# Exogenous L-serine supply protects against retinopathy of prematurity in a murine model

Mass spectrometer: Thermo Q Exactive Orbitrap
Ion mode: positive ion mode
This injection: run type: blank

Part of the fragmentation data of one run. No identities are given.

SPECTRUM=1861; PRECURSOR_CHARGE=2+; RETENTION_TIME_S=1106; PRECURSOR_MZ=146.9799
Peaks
167.2370; 27.5
123.9642; 90.2
92.1687; 26.6
91.9258; 41.1
90.9668; 27.2
89.5529; 27.5
88.9681; 27.2
88.4348; 36.8
84.4299; 79.7
83.3699; 28.4
78.3376; 47.5
69.8758; 45.1
69.3285; 31.6
69.0341; 80.3
66.4096; 32.7
66.0863; 26.6
64.9278; 100.0
62.7735; 28.3
62.1637; 38.0
62.0315; 31.6
61.7607; 28.1
61.6259; 46.8
61.4945; 46.6
60.9688; 29.8
60.7076; 42.5
60.0631; 33.2
58.4325; 25.9
58.3113; 37.6
//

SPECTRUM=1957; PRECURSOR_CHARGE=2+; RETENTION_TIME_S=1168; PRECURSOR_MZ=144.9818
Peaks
163.8512; 11.0
133.9717; 11.6
133.9615; 16.4
121.9661; 100.0
103.2674; 10.7
100.6228; 19.9
88.4362; 20.9
84.4301; 22.1
84.2151; 11.5
84.0386; 10.1
79.7880; 10.2
78.3410; 25.1
78.3077; 20.0
69.8763; 15.0
66.8592; 13.9
66.1140; 14.5
65.2366; 13.9
63.5307; 15.1
62.9298; 81.1
62.7037; 14.2
62.0297; 22.7
61.2300; 17.7
59.9345; 13.2
59.9214; 10.8
59.0535; 10.6
54.0340; 10.8
51.7099; 12.8
//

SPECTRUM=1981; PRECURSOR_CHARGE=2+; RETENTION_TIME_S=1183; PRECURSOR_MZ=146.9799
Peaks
133.9590; 40.9
123.9645; 100.0
115.5092; 51.4
100.6179; 36.2
98.6631; 34.9
92.4173; 35.2
88.4365; 51.3
88.3637; 32.6
87.2705; 39.8
86.2327; 26.3
84.6396; 37.0
84.4288; 35.5
84.2610; 33.8
79.5334; 31.9
78.3396; 30.4
69.0342; 86.4
67.6124; 32.5
65.9667; 33.1
64.9280; 81.6
63.8109; 32.1
62.5686; 75.6
62.2968; 28.1
62.0302; 37.1
60.1900; 38.3
59.9346; 33.7
56.4006; 28.0
51.3382; 27.7
//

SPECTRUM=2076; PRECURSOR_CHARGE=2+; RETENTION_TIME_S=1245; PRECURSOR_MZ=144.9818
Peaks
133.9670; 12.8
121.9663; 73.4
115.5071; 14.6
92.1717; 10.4
88.4349; 13.6
84.6417; 14.1
84.4280; 12.3
83.4952; 10.1
78.3382; 24.4
67.6170; 11.3
66.8572; 11.5
63.8111; 13.4
62.9297; 100.0
62.6357; 17.3
62.2973; 13.5
61.2306; 28.5
58.9897; 10.0
56.4189; 10.7
56.2857; 10.7
56.1689; 10.7
56.1662; 10.5
//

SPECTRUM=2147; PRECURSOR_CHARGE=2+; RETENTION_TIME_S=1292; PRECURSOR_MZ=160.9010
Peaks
160.9008; 100.0
145.4633; 49.5
140.1686; 38.0
124.4073; 37.5
100.6212; 39.9
88.4369; 46.1
78.3383; 69.3
69.8760; 43.4
67.0082; 38.7
65.9645; 43.3
64.5175; 75.6
64.2331; 37.7
63.2550; 44.1
61.9059; 35.9
61.6274; 83.4
60.7071; 61.1
59.9357; 39.5
56.1359; 36.7
//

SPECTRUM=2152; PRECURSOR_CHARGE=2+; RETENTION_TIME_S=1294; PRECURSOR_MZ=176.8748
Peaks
176.8741; 100.0
152.0613; 22.8
134.2858; 23.6
134.0369; 21.9
115.4504; 21.9
100.6193; 27.4
98.4320; 21.0
91.2059; 26.6
88.4350; 35.4
84.4258; 28.3
83.4837; 19.1
78.3365; 29.0
70.2138; 21.8
69.8779; 23.2
69.8742; 23.8
69.0118; 19.9
64.8039; 34.2
64.0202; 28.5
63.9513; 21.8
62.7119; 24.9
62.0279; 29.9
61.6286; 42.8
60.4475; 42.0
59.4278; 31.6
58.6787; 24.9
55.2642; 21.6
54.3625; 23.4
//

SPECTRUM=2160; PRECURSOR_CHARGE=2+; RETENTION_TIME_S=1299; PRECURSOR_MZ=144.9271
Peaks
144.9272; 31.0
140.8142; 13.6
121.9662; 98.4
100.6207; 24.1
88.4374; 18.2
84.8569; 17.8
84.4280; 17.9
82.5389; 15.4
78.3393; 19.5
78.3351; 18.6
64.8030; 16.3
62.9297; 100.0
62.4331; 21.4
60.8383; 25.3
60.7070; 21.1
60.4478; 19.5
59.4267; 15.9
58.9887; 13.7
56.9881; 14.7
//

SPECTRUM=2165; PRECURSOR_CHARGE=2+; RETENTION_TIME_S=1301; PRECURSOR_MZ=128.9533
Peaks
133.9671; 9.4
128.9537; 100.0
123.3429; 7.2
115.5093; 9.7
115.4530; 7.3
102.7970; 6.6
98.2958; 6.5
89.9024; 7.3
89.7872; 6.6
88.4377; 9.8
84.4288; 15.2
83.5806; 6.7
83.1646; 9.0
69.8766; 8.8
66.1490; 6.8
63.8795; 8.0
62.9823; 70.7
62.8416; 8.4
62.0280; 10.2
61.9747; 7.8
61.9076; 8.2
61.6280; 7.7
61.4949; 7.7
60.4479; 9.6
58.6792; 9.0
54.9741; 6.9
//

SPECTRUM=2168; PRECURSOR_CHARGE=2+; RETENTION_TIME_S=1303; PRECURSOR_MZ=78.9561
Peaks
84.4286; 44.5
78.9562; 100.0
69.8767; 49.6
65.5255; 33.7
63.8107; 35.9
62.1629; 42.3
62.0290; 40.7
61.6279; 37.4
61.2315; 55.8
61.0994; 40.7
58.6786; 28.5
54.0328; 35.6
//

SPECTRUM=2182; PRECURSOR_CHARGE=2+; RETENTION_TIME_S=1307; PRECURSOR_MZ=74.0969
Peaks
88.4369; 7.9
84.4278; 8.3
82.3341; 5.1
78.3408; 6.9
78.3364; 6.4
74.0971; 100.0
71.4833; 5.2
69.8760; 5.8
67.6148; 6.7
65.2301; 5.4
64.5148; 6.4
64.2339; 9.0
64.0919; 7.3
63.2554; 8.7
62.1623; 6.5
62.0287; 7.3
60.9676; 6.5
55.6897; 6.4
50.4672; 5.2
//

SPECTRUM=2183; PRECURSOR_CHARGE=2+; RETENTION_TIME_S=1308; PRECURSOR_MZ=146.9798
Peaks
126.4148; 45.4
123.9643; 93.6
115.5107; 71.4
103.9175; 38.4
103.4310; 46.1
93.8977; 58.4
90.6062; 42.0
88.4363; 64.1
84.4275; 77.9
78.3390; 86.1
77.7687; 40.2
70.1281; 48.4
69.8775; 46.1
67.9320; 44.1
64.9279; 100.0
64.0920; 49.5
63.8107; 41.7
63.1162; 43.6
62.0288; 82.5
61.8937; 64.7
61.3615; 49.8
60.0619; 43.4
56.7523; 38.8
//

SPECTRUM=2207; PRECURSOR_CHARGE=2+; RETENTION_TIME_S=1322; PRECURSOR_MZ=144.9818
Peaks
133.9583; 18.1
121.9665; 90.4
115.5072; 15.3
84.4278; 24.7
82.9547; 14.1
78.3364; 23.6
74.9359; 13.3
69.8752; 16.9
65.5976; 12.9
62.9297; 100.0
62.1637; 15.7
62.0273; 16.4
61.6264; 20.3
60.4465; 21.6
60.3188; 11.8
59.4289; 19.6
59.0524; 19.3
58.3101; 14.3
//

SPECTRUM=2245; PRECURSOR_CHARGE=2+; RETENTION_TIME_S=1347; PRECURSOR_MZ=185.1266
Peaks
203.9517; 5.6
185.1275; 45.7
167.1031; 9.1
138.1046; 11.7
127.0234; 6.1
122.0842; 21.2
117.4492; 5.7
92.6583; 5.5
92.1709; 8.8
84.4302; 6.3
84.4252; 5.9
79.5330; 5.7
78.3378; 13.5
75.0761; 100.0
64.0507; 51.9
63.1844; 5.8
63.1172; 8.0
63.1136; 7.0
62.9787; 8.0
62.7138; 7.3
62.1633; 8.2
62.0276; 8.7
61.7596; 6.6
61.2292; 6.0
60.4470; 8.6
59.5534; 5.7
57.4320; 5.4
52.4848; 6.1
//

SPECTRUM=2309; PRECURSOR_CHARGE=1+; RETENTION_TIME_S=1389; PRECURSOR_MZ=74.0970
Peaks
74.0970; 100.0
69.8769; 6.4
68.4795; 3.9
65.5268; 4.2
64.8038; 5.3
64.6233; 5.1
63.1174; 6.7
62.0281; 8.1
61.2309; 9.0
60.4497; 7.8
60.4467; 7.8
58.1962; 4.4
//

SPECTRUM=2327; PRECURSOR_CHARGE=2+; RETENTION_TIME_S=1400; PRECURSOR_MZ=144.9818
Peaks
121.9663; 100.0
84.4247; 29.2
78.3419; 14.2
78.3375; 27.5
76.1005; 13.8
69.8764; 17.9
63.6716; 15.6
63.2544; 18.6
62.9298; 93.8
62.8408; 16.4
62.1628; 18.3
62.0257; 23.6
60.9688; 16.0
60.1267; 18.0
59.3027; 17.2
58.0668; 15.4
56.3664; 13.6
55.4815; 13.6
//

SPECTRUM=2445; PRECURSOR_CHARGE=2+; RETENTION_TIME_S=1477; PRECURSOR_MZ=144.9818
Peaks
149.6191; 18.7
144.9809; 16.8
121.9663; 94.1
115.5102; 16.8
88.4027; 17.5
83.0327; 16.9
82.1978; 15.9
79.9501; 19.2
78.3350; 22.3
69.8492; 19.4
67.3118; 17.6
65.5252; 18.2
63.8100; 20.1
62.9299; 100.0
62.6370; 18.3
62.0285; 27.0
61.2312; 36.6
61.0989; 19.0
59.0524; 18.0
55.9381; 19.7
//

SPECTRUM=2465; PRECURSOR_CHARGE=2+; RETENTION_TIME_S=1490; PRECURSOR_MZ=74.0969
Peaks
93.3049; 3.9
92.6584; 3.8
88.4364; 4.8
84.4272; 7.5
78.3382; 5.8
78.3060; 4.4
74.0970; 100.0
69.8761; 5.9
65.4540; 3.9
63.8106; 5.6
63.1163; 4.3
62.4341; 3.8
62.0265; 4.9
61.7611; 4.7
61.2327; 3.9
61.2297; 8.6
61.0990; 4.6
57.0607; 3.5
54.4392; 3.3
//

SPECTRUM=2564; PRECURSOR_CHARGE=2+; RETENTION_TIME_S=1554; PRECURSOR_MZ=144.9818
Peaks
163.4879; 16.5
157.2246; 17.6
134.2812; 16.0
121.9665; 93.3
120.3608; 15.1
96.2157; 17.5
88.4355; 24.1
86.1591; 16.6
84.4259; 30.4
78.4611; 13.4
78.3399; 23.5
69.8756; 19.8
69.8515; 17.2
65.0911; 16.4
63.8132; 15.4
63.8096; 20.4
63.2554; 23.7
62.9297; 100.0
62.0279; 20.8
61.3080; 15.7
60.2249; 14.1
59.8066; 15.7
59.3021; 17.4
56.1680; 15.4
50.8555; 13.6
//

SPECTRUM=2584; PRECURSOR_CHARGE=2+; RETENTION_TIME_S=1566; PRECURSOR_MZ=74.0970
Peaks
93.1500; 4.5
88.4321; 4.7
84.4272; 7.2
78.3336; 3.5
78.3054; 3.4
74.0970; 100.0
66.9452; 2.9
64.6596; 3.9
63.8110; 2.9
63.3922; 4.0
62.0286; 5.9
61.7577; 3.0
61.6274; 4.0
61.3625; 2.9
60.7078; 4.2
59.3032; 3.5
59.3002; 3.1
51.7614; 2.7
//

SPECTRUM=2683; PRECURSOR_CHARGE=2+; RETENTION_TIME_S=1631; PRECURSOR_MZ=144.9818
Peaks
133.9634; 22.0
121.9749; 19.9
121.9664; 89.2
115.5129; 20.6
100.6207; 26.0
90.9674; 23.5
88.4381; 28.7
88.4000; 23.8
84.4226; 25.0
78.3077; 32.6
69.9022; 21.1
69.8758; 33.8
67.2347; 19.6
64.8034; 19.5
63.6507; 19.2
63.2549; 25.2
62.9296; 100.0
62.2959; 21.0
62.1633; 22.1
62.0257; 19.4
61.7625; 20.8
60.9672; 19.6
60.7072; 21.9
60.4477; 18.9
59.4273; 21.0
58.1872; 17.8
57.8245; 19.2
57.1054; 19.8
//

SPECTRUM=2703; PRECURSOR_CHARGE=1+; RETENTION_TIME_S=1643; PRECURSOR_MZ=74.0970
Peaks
74.0971; 100.0
69.8503; 2.7
64.5181; 4.0
63.3910; 2.9
62.9790; 2.5
62.2984; 2.4
61.6278; 3.0
60.7065; 4.2
60.5769; 2.9
60.2533; 2.4
59.7447; 2.9
57.8246; 2.7
//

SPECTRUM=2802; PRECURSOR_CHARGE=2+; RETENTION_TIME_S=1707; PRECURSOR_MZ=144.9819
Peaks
161.4267; 22.7
133.9603; 27.3
121.9664; 100.0
115.5036; 21.5
100.6211; 21.1
88.4347; 31.7
84.4254; 37.8
78.3342; 32.4
73.4419; 21.9
69.8748; 31.3
66.8581; 24.5
64.0932; 26.0
62.9299; 90.3
62.4331; 26.2
62.2983; 20.8
62.2953; 22.0
62.1612; 24.0
62.0289; 26.8
61.9053; 23.8
61.7607; 23.3
61.6286; 23.3
61.2308; 49.7
61.0993; 29.7
60.5122; 21.3
//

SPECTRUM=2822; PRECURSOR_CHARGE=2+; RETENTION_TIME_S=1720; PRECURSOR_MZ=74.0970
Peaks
84.4258; 4.8
78.3380; 3.6
74.0970; 100.0
67.7673; 3.1
66.4099; 2.4
64.8034; 3.3
62.1620; 2.5
62.0268; 4.3
61.6263; 2.8
60.4497; 2.3
60.4467; 3.7
59.6806; 2.2
59.4289; 1.9
58.3106; 2.4
53.7081; 2.3
//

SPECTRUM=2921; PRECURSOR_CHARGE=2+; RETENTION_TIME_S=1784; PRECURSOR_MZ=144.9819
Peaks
157.2176; 24.7
133.9611; 23.3
121.9665; 77.0
100.1237; 21.4
84.2166; 21.5
78.3337; 37.4
78.3056; 25.6
69.1728; 22.3
64.8033; 22.9
62.9297; 100.0
62.1632; 31.8
62.0261; 36.7
61.8942; 30.2
61.7617; 19.6
60.6591; 19.0
60.4494; 25.1
60.4463; 22.1
59.4275; 30.5
58.5539; 18.5
56.9879; 24.7
55.5956; 21.9
54.6369; 22.9
//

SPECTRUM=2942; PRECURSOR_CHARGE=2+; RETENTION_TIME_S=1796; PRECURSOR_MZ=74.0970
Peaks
88.4365; 3.2
78.3369; 3.1
74.0970; 100.0
69.8777; 2.6
64.2348; 2.8
63.5317; 3.5
62.7071; 2.6
62.4329; 3.7
62.0255; 3.9
61.4938; 2.7
61.2319; 5.1
61.2287; 3.6
60.9679; 2.9
59.8070; 2.3
59.4564; 2.2
57.9467; 2.5
//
